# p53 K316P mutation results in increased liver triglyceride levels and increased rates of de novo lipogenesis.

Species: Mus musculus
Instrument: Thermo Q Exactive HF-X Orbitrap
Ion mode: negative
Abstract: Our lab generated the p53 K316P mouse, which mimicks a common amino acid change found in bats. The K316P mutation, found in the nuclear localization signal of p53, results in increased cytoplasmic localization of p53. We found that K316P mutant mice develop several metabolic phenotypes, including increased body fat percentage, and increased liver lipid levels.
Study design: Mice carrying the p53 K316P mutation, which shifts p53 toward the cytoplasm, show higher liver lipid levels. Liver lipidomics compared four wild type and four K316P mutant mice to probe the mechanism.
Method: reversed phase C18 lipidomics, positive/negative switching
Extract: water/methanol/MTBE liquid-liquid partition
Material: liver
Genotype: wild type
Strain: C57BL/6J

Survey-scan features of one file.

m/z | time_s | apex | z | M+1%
893.0419 | 672 | 2.9e5 | - | -
848.5957 | 674 | 1.1e6 | - | -
662.5747 | 674 | 6.3e5 | 1 | 50
858.1651 | 674 | 5.5e5 | - | -
875.6157 | 674 | 3.9e5 | - | -
580.0499 | 674 | 3.4e5 | - | -
1551.1882 | 674 | 2.7e5 | - | -
1605.2364 | 675 | 1.3e6 | 1 | 136
636.5584 | 675 | 9.1e5 | - | -
688.5896 | 675 | 8.6e5 | 1 | 51
218.7111 | 675 | 7.5e5 | - | -
1503.1896 | 675 | 7.2e5 | 1 | 84
590.5530 | 675 | 5.9e5 | - | -
642.5844 | 675 | 5.0e5 | - | -
866.5902 | 675 | 3.4e5 | - | -
1558.1799 | 676 | 1.3e6 | 1 | 75
1265.8128 | 676 | 1.2e6 | 1 | 63
1612.1282 | 676 | 1.1e6 | - | -
1529.2063 | 676 | 9.4e5 | 1 | 101
303.2334 | 676 | 6.2e5 | - | -
876.6243 | 676 | 4.5e5 | - | -
1548.1397 | 676 | 3.8e5 | - | -
281.2489 | 676 | 2.6e5 | - | -
1562.1149 | 678 | 1.5e6 | 1 | 83
816.6156 | 678 | 7.3e5 | - | -
930.5474 | 678 | 6.3e5 | 1 | 60
879.5512 | 678 | 5.0e5 | - | -
786.5291 | 678 | 4.8e5 | - | -
1566.1447 | 678 | 4.8e5 | 1 | 136
1543.1482 | 678 | 4.1e5 | - | -
852.5306 | 678 | 3.5e5 | - | -
939.4949 | 678 | 3.4e5 | - | -
1588.1330 | 678 | 3.2e5 | - | -
283.2647 | 678 | 3.2e5 | - | -
826.6436 | 679 | 1.4e6 | 1 | 48
780.6371 | 679 | 1.3e6 | 1 | 60
909.6437 | 679 | 5.4e5 | - | -
869.6495 | 679 | 5.2e5 | - | -
1538.1135 | 679 | 4.0e5 | 1 | 66
1517.1355 | 679 | 3.4e5 | - | -
767.6082 | 679 | 3.0e5 | - | -
695.5475 | 679 | 2.7e5 | - | -
723.5806 | 679 | 2.5e5 | - | -
698.5501 | 680 | 6.6e5 | - | -
714.5454 | 680 | 4.1e5 | - | -
865.5768 | 680 | 2.9e5 | - | -
857.6118 | 680 | 2.6e5 | - | -
842.6306 | 682 | 1.2e6 | - | -
736.5679 | 682 | 7.6e5 | - | -
817.6157 | 682 | 6.9e5 | - | -
906.5475 | 682 | 4.8e5 | 1 | 45
755.5815 | 682 | 4.7e5 | - | -
887.5611 | 682 | 3.5e5 | - | -
391.0009 | 682 | 1.6e5 | - | -
866.6300 | 683 | 1.5e6 | 1 | 48
1574.1483 | 683 | 6.2e5 | 1 | 76
771.6398 | 683 | 5.3e5 | - | -
1596.1318 | 683 | 4.4e5 | - | -
1526.1989 | 683 | 4.4e5 | 1 | 74
863.5281 | 683 | 4.4e5 | - | -
259.0173 | 683 | 2.7e5 | - | -
828.5272 | 683 | 2.4e5 | - | -
399.0077 | 683 | 1.8e5 | - | -
841.5760 | 683 | 1.7e5 | - | -
373.0108 | 683 | 1.6e5 | - | -
350.9883 | 683 | 1.2e5 | - | -
820.6127 | 684 | 1.5e6 | - | -
626.5490 | 684 | 1.0e6 | 1 | 47
850.6350 | 684 | 7.5e5 | 1 | 37
760.5879 | 684 | 7.1e5 | 1 | 29
896.6370 | 684 | 6.1e5 | - | -
1572.1284 | 684 | 5.7e5 | 1 | 66
809.5911 | 684 | 4.8e5 | - | -
1602.2506 | 684 | 4.8e5 | 1 | 64
331.2648 | 684 | 3.4e5 | - | -
223.0283 | 684 | 3.1e5 | - | -
452.0373 | 684 | 2.1e5 | - | -
435.0073 | 684 | 2.0e5 | - | -
423.0076 | 684 | 1.7e5 | - | -
469.0296 | 684 | 1.6e5 | - | -
368.9975 | 684 | 1.6e5 | - | -
314.9875 | 684 | 1.6e5 | - | -
430.9952 | 684 | 1.1e5 | - | -
677.5466 | 686 | 1.3e6 | 1 | 42
1577.2438 | 686 | 1.3e6 | 1 | 119
1569.2358 | 686 | 1.0e6 | 1 | 90
855.5966 | 686 | 9.2e5 | - | -
786.6032 | 686 | 8.8e5 | 1 | 72
914.5520 | 686 | 4.9e5 | - | -
960.6734 | 686 | 4.8e5 | - | -
1646.2329 | 686 | 3.3e5 | - | -
738.5988 | 686 | 3.0e5 | - | -
1638.2214 | 686 | 3.0e5 | 1 | 54
855.5492 | 686 | 2.8e5 | - | -
879.5972 | 686 | 2.2e5 | 1 | 65
767.5775 | 686 | 1.3e5 | - | -
408.9918 | 686 | 1.3e5 | - | -
858.6792 | 687 | 9.2e5 | - | -
894.6614 | 687 | 7.7e5 | 1 | 52
833.6339 | 687 | 5.1e5 | - | -
798.6576 | 687 | 5.0e5 | - | -
979.6372 | 687 | 4.4e5 | - | -
1643.3237 | 687 | 3.9e5 | - | -
1465.9697 | 687 | 2.7e5 | - | -
861.6596 | 687 | 2.5e5 | - | -
740.5613 | 687 | 2.2e5 | - | -
372.9913 | 687 | 1.3e5 | - | -
307.0001 | 687 | 1.2e5 | - | -
1173.8026 | 688 | 9.0e5 | 1 | 61
862.6113 | 688 | 4.8e5 | - | -
898.6553 | 688 | 2.4e5 | - | -
497.0965 | 688 | 2.3e5 | - | -
298.9935 | 688 | 1.7e5 | - | -
715.5137 | 688 | 1.6e5 | - | -
1201.8391 | 688 | 1.6e5 | - | -
231.9314 | 688 | 1.4e5 | - | -
374.9883 | 688 | 1.3e5 | - | -
418.9943 | 688 | 1.2e5 | - | -
1550.8966 | 690 | 1.5e6 | 1 | 89
808.6261 | 690 | 1.0e6 | 1 | 52
820.5894 | 690 | 8.0e5 | 1 | 64
1553.2349 | 690 | 6.4e5 | 1 | 80
842.6747 | 690 | 4.8e5 | - | -
1544.2185 | 690 | 3.1e5 | - | -
1079.7344 | 690 | 2.8e5 | - | -
1161.7364 | 690 | 2.4e5 | - | -
709.5625 | 690 | 2.2e5 | - | -
1591.2921 | 691 | 1.2e6 | - | -
872.6406 | 691 | 1.1e6 | 1 | 51
886.6372 | 691 | 1.1e6 | - | -
782.6019 | 691 | 1.0e6 | - | -
1193.7935 | 691 | 8.1e5 | 1 | 49
1132.7753 | 691 | 7.7e5 | 1 | 38
712.5682 | 691 | 7.1e5 | 1 | 56
1616.3083 | 691 | 5.8e5 | 1 | 106
953.6216 | 691 | 5.6e5 | - | -
1658.2827 | 691 | 4.6e5 | - | -
676.5911 | 691 | 4.4e5 | 1 | 61
849.5854 | 691 | 4.3e5 | - | -
666.6062 | 691 | 3.7e5 | - | -
812.6198 | 691 | 3.7e5 | - | -
1684.2938 | 691 | 2.7e5 | 1 | 104
630.5848 | 691 | 2.6e5 | - | -
962.5697 | 691 | 2.1e5 | - | -
312.1727 | 691 | 2.0e5 | - | -
1605.2550 | 691 | 2.0e5 | - | -
242.9865 | 691 | 1.8e5 | - | -
403.0015 | 691 | 1.3e5 | - | -
336.9911 | 691 | 1.2e5 | - | -
308.9977 | 691 | 1.1e5 | - | -
890.6410 | 693 | 1.2e6 | 1 | 55
624.5583 | 693 | 7.1e5 | - | -
1178.7815 | 693 | 5.5e5 | - | -
578.5534 | 693 | 5.1e5 | - | -
742.5769 | 693 | 2.6e5 | - | -
525.0181 | 693 | 2.2e5 | - | -
341.1093 | 693 | 2.2e5 | - | -
662.6115 | 693 | 2.0e5 | - | -
843.0656 | 693 | 1.6e5 | - | -
1187.7529 | 694 | 1.2e6 | 1 | 70
870.6563 | 694 | 6.9e5 | 1 | 51
872.5820 | 694 | 6.3e5 | 1 | 66
727.5669 | 694 | 6.3e5 | - | -
1551.2217 | 694 | 5.4e5 | 1 | 94
726.5611 | 694 | 5.4e5 | - | -
890.5903 | 694 | 4.2e5 | 1 | 55
889.6745 | 694 | 3.1e5 | - | -
321.2111 | 694 | 2.9e5 | - | -
650.5742 | 694 | 2.5e5 | - | -
940.6722 | 694 | 2.4e5 | - | -
842.5930 | 694 | 2.4e5 | - | -
1332.8260 | 694 | 2.2e5 | - | -
604.5687 | 694 | 1.8e5 | - | -
888.5689 | 694 | 1.5e5 | - | -
889.5731 | 694 | 1.4e5 | - | -
758.5726 | 695 | 1.3e6 | 1 | 47
808.5856 | 695 | 8.9e5 | - | -
794.6537 | 695 | 8.5e5 | 1 | 50
840.6600 | 695 | 8.2e5 | 1 | 69
914.5508 | 695 | 7.3e5 | 1 | 50
339.2004 | 695 | 6.7e5 | - | -
737.5971 | 695 | 6.4e5 | - | -
784.5887 | 695 | 4.3e5 | 1 | 41
982.5398 | 695 | 3.5e5 | - | -
1606.2642 | 695 | 3.0e5 | 1 | 73
816.5794 | 695 | 2.7e5 | - | -
1595.2350 | 695 | 2.1e5 | 1 | 105
1209.7327 | 695 | 1.9e5 | - | -
421.2275 | 695 | 1.7e5 | - | -
425.2591 | 695 | 1.5e5 | - | -
279.1639 | 695 | 1.4e5 | - | -
379.0012 | 695 | 1.4e5 | - | -
293.1798 | 696 | 1.4e6 | 1 | 20
309.1745 | 696 | 8.7e5 | - | -
527.4479 | 696 | 8.6e5 | 1 | 34
311.1692 | 696 | 7.7e5 | - | -
353.2010 | 696 | 7.3e5 | - | -
1106.7602 | 696 | 7.1e5 | 1 | 67
863.6560 | 696 | 6.9e5 | 1 | 82
803.5660 | 696 | 6.8e5 | - | -
680.6208 | 696 | 5.2e5 | 1 | 27
1559.1647 | 696 | 4.4e5 | - | -
1581.2512 | 696 | 4.3e5 | - | -
397.2271 | 696 | 4.2e5 | - | -
1213.7689 | 696 | 4.2e5 | 1 | 93
1153.7676 | 696 | 3.8e5 | - | -
337.2061 | 696 | 3.3e5 | - | -
441.2535 | 696 | 3.3e5 | - | -
297.1534 | 696 | 2.8e5 | - | -
381.2323 | 696 | 2.7e5 | - | -
924.5078 | 696 | 2.1e5 | - | -
326.1883 | 696 | 2.1e5 | - | -
485.2796 | 696 | 2.0e5 | - | -
810.6006 | 696 | 1.7e5 | - | -
796.5493 | 698 | 8.8e5 | 1 | 34
914.6580 | 698 | 4.1e5 | - | -
1104.7376 | 698 | 3.9e5 | - | -
876.6494 | 698 | 3.5e5 | - | -
832.5127 | 698 | 3.2e5 | - | -
786.5242 | 698 | 2.2e5 | - | -
300.9917 | 698 | 1.7e5 | - | -
856.5150 | 698 | 1.6e5 | - | -
401.0046 | 698 | 1.6e5 | - | -
702.5466 | 699 | 1.1e6 | - | -
807.6143 | 699 | 9.4e5 | - | -
1496.9237 | 699 | 7.0e5 | 1 | 62
848.6182 | 699 | 2.2e5 | - | -
750.5828 | 699 | 2.2e5 | - | -
440.9993 | 699 | 1.5e5 | - | -
848.5780 | 701 | 8.1e5 | - | -
928.6280 | 701 | 8.0e5 | - | -
970.7227 | 701 | 6.0e5 | - | -
216.9891 | 701 | 1.5e5 | - | -
850.6371 | 702 | 1.3e6 | - | -
993.6502 | 703 | 1.4e6 | - | -
1660.3264 | 705 | 1.0e6 | - | -
1002.6008 | 705 | 9.0e5 | - | -
1662.3304 | 705 | 8.3e5 | 1 | 82
1024.7374 | 706 | 1.2e6 | - | -
826.6346 | 707 | 1.2e6 | 1 | 58
1635.3060 | 707 | 9.7e5 | - | -
1543.2531 | 709 | 1.4e6 | 1 | 90
1609.2865 | 709 | 1.4e6 | - | -
976.5855 | 709 | 1.2e6 | - | -
680.6204 | 709 | 1.0e6 | - | -
681.6240 | 709 | 7.9e5 | - | -
682.0407 | 709 | 6.0e5 | - | -
831.2474 | 710 | 1.4e6 | - | -
680.5769 | 710 | 1.1e6 | - | -
726.5839 | 710 | 1.1e6 | - | -
1611.2834 | 710 | 9.9e5 | - | -
1554.2036 | 710 | 7.1e5 | - | -
1703.2930 | 710 | 7.0e5 | - | -
769.6244 | 711 | 1.4e6 | - | -
1585.2629 | 711 | 9.7e5 | 1 | 97
1799.1160 | 711 | 7.4e5 | - | -
453.0335 | 711 | 6.4e5 | - | -
1051.8120 | 711 | 6.1e5 | - | -
654.5612 | 713 | 1.5e6 | 1 | 50
967.6354 | 713 | 8.3e5 | - | -
732.5771 | 713 | 7.8e5 | - | -
1754.3010 | 713 | 7.5e5 | - | -
781.5964 | 713 | 6.5e5 | - | -
923.6656 | 714 | 9.5e5 | - | -
871.6588 | 714 | 8.7e5 | - | -
840.5750 | 714 | 7.4e5 | 1 | 54
681.5803 | 714 | 6.5e5 | - | -
863.5324 | 714 | 5.1e5 | - | -
788.5474 | 714 | 3.5e5 | - | -
814.6777 | 715 | 1.2e6 | - | -
834.5298 | 715 | 6.8e5 | - | -
811.5338 | 715 | 4.7e5 | - | -
912.6699 | 715 | 4.5e5 | - | -
654.6053 | 715 | 4.0e5 | - | -
838.5607 | 715 | 2.8e5 | - | -
321.2104 | 715 | 1.6e5 | - | -
1615.3241 | 717 | 1.2e6 | 1 | 92
927.5745 | 717 | 7.8e5 | - | -
743.6085 | 717 | 7.2e5 | - | -
1000.7411 | 717 | 5.8e5 | - | -
1048.8082 | 717 | 5.6e5 | - | -
364.3590 | 717 | 4.4e5 | - | -
1463.9594 | 717 | 3.4e5 | - | -
795.5756 | 717 | 3.1e5 | - | -
866.5920 | 717 | 3.1e5 | - | -
823.6421 | 717 | 2.9e5 | - | -
805.5813 | 717 | 2.6e5 | - | -
440.9986 | 717 | 1.6e5 | - | -
373.0103 | 717 | 1.6e5 | - | -
1629.3367 | 718 | 9.2e5 | - | -
924.6710 | 718 | 5.4e5 | - | -
1631.3347 | 718 | 4.3e5 | - | -
673.4818 | 718 | 3.6e5 | - | -
852.5748 | 718 | 2.7e5 | - | -
851.5636 | 718 | 2.3e5 | - | -
765.6269 | 719 | 3.6e5 | - | -
744.5541 | 719 | 2.8e5 | - | -
525.0171 | 719 | 1.7e5 | - | -
700.6038 | 721 | 5.2e5 | - | -
835.5340 | 721 | 4.1e5 | - | -
223.0282 | 721 | 3.3e5 | - | -
1661.3660 | 721 | 2.3e5 | - | -
710.6318 | 722 | 1.5e6 | 1 | 54
901.6635 | 722 | 1.2e6 | 1 | 42
945.6899 | 722 | 8.2e5 | - | -
256.0253 | 722 | 2.9e5 | - | -
591.5852 | 723 | 1.1e6 | - | -
640.5904 | 723 | 8.1e5 | - | -
1678.3798 | 723 | 5.8e5 | 1 | 113
441.0160 | 723 | 4.3e5 | - | -
594.5842 | 723 | 3.7e5 | - | -
1701.3249 | 723 | 3.3e5 | 1 | 137
629.0395 | 723 | 2.3e5 | - | -
473.2830 | 723 | 2.1e5 | - | -
455.0142 | 723 | 2.0e5 | - | -
808.6236 | 725 | 1.4e6 | - | -
832.6241 | 725 | 1.2e6 | 1 | 70
820.6473 | 725 | 1.1e6 | 1 | 45
1175.8173 | 725 | 1.0e6 | 1 | 91
1636.3326 | 725 | 9.3e5 | 1 | 101
694.6370 | 725 | 8.9e5 | 1 | 48
1633.3378 | 725 | 7.1e5 | 1 | 157
1704.3162 | 725 | 6.4e5 | 1 | 68
903.6344 | 725 | 6.2e5 | - | -
671.4672 | 725 | 4.4e5 | - | -
893.0431 | 725 | 4.1e5 | - | -
1663.3458 | 725 | 3.5e5 | 1 | 135
674.5872 | 725 | 2.4e5 | - | -
815.6664 | 725 | 2.2e5 | - | -
1782.3329 | 726 | 1.2e6 | 1 | 126
787.6086 | 726 | 1.0e6 | - | -
990.5995 | 726 | 9.8e5 | 1 | 46
889.7037 | 726 | 7.9e5 | 1 | 50
1065.8269 | 726 | 7.9e5 | 1 | 61
1731.3238 | 726 | 6.1e5 | 1 | 70
853.6442 | 726 | 5.5e5 | - | -
929.6389 | 726 | 5.2e5 | 1 | 88
1658.3545 | 726 | 4.9e5 | 1 | 104
740.5986 | 726 | 4.5e5 | - | -
714.5826 | 726 | 3.3e5 | - | -
898.6938 | 726 | 3.3e5 | - | -
1567.2165 | 726 | 2.8e5 | - | -
519.0272 | 726 | 2.6e5 | - | -
828.5785 | 726 | 2.3e5 | - | -
782.5011 | 726 | 2.0e5 | - | -
416.9974 | 726 | 1.9e5 | - | -
878.5942 | 726 | 1.8e5 | - | -
248.9963 | 726 | 1.7e5 | - | -
304.9837 | 726 | 1.7e5 | - | -
280.9845 | 726 | 1.6e5 | - | -
363.0067 | 726 | 1.3e5 | - | -
1026.7550 | 727 | 7.7e5 | 1 | 45
218.7153 | 727 | 4.6e5 | - | -
1851.3165 | 727 | 4.4e5 | - | -
1801.1207 | 727 | 3.1e5 | - | -
1093.8575 | 727 | 2.5e5 | - | -
971.6247 | 727 | 2.3e5 | - | -
435.0236 | 727 | 1.6e5 | - | -
642.5608 | 729 | 1.2e6 | 1 | 38
1049.6402 | 729 | 4.3e5 | - | -
827.5649 | 729 | 3.8e5 | - | -
909.0369 | 729 | 2.7e5 | - | -
832.5136 | 729 | 1.9e5 | - | -
864.6719 | 730 | 9.5e5 | 1 | 55
668.5770 | 730 | 8.6e5 | - | -
669.5803 | 730 | 7.4e5 | - | -
636.5948 | 730 | 3.2e5 | - | -
297.1532 | 730 | 2.5e5 | - | -
783.6129 | 730 | 2.3e5 | - | -
739.5117 | 730 | 1.3e5 | - | -
501.0369 | 730 | 1.0e5 | - | -
669.6239 | 731 | 3.1e5 | - | -
266.1517 | 731 | 3.0e5 | - | -
851.5655 | 731 | 2.6e5 | - | -
900.6521 | 731 | 1.8e5 | - | -
714.5089 | 731 | 1.8e5 | - | -
314.9873 | 731 | 1.6e5 | - | -
452.9984 | 731 | 1.2e5 | - | -
910.6619 | 733 | 1.3e6 | 1 | 67
1007.7340 | 733 | 4.2e5 | 1 | 76
730.5773 | 733 | 3.8e5 | - | -
757.6265 | 733 | 2.5e5 | - | -
337.2057 | 733 | 2.0e5 | - | -
740.5245 | 733 | 1.7e5 | - | -
879.5959 | 733 | 1.3e5 | - | -
336.9908 | 733 | 9.1e4 | - | -
634.6154 | 734 | 7.0e5 | 1 | 44
809.6278 | 734 | 6.3e5 | - | -
782.6093 | 734 | 4.9e5 | - | -
682.6365 | 734 | 4.4e5 | - | -
1661.3739 | 734 | 3.2e5 | - | -
397.2270 | 734 | 2.5e5 | - | -
441.2532 | 734 | 1.9e5 | - | -
391.0007 | 734 | 1.3e5 | - | -
331.0214 | 734 | 8.5e4 | - | -
802.6334 | 735 | 4.8e5 | 1 | 79
1064.6567 | 735 | 2.4e5 | - | -
1131.6441 | 735 | 1.8e5 | - | -
836.5411 | 735 | 1.5e5 | - | -
373.0104 | 735 | 1.5e5 | - | -
